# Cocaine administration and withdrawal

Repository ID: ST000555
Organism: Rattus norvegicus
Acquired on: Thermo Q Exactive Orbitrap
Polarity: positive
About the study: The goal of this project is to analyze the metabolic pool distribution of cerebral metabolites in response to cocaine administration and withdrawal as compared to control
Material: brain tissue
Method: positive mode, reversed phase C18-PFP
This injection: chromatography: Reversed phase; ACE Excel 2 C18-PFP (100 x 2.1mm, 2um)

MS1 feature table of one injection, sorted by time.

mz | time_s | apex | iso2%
792.7 | 182 | 7.5e4 | -
806.3 | 182 | 5.8e4 | -
829.1 | 182 | 4.6e4 | -
797.8 | 182 | 4.1e4 | -
837.5 | 182 | 3.9e4 | -
790.5 | 182 | 3.8e4 | -
986.1 | 182 | 3.7e4 | -
654.7 | 182 | 3.5e4 | -
402.8 | 182 | 3.3e4 | -
897.5 | 183 | 1.1e5 | -
765.2 | 183 | 1.0e5 | -
756.8 | 183 | 7.6e4 | -
799.5 | 183 | 7.0e4 | -
743.3 | 183 | 6.0e4 | -
678.6 | 183 | 5.5e4 | -
759.0 | 183 | 5.5e4 | -
932.5 | 183 | 4.6e4 | -
740.3 | 183 | 4.6e4 | -
503.2 | 183 | 4.2e4 | -
938.9 | 183 | 4.1e4 | -
751.7 | 183 | 3.8e4 | -
657.5 | 183 | 3.6e4 | -
576.4 | 183 | 3.6e4 | -
862.7 | 183 | 3.3e4 | -
548.6 | 183 | 1.5e5 | -
673.5 | 183 | 1.5e5 | 24
811.2 | 183 | 1.0e5 | -
784.0 | 183 | 8.3e4 | -
666.7 | 183 | 8.1e4 | -
769.4 | 183 | 7.9e4 | -
775.7 | 183 | 6.4e4 | -
964.6 | 183 | 6.3e4 | -
762.6 | 183 | 3.8e4 | -
566.5 | 183 | 3.6e4 | -
681.5 | 183 | 3.6e4 | -
942.4 | 183 | 3.5e4 | -
615.0 | 183 | 3.5e4 | -
825.5 | 183 | 3.2e4 | -
114.2 | 184 | 1.2e5 | -
778.0 | 184 | 1.1e5 | -
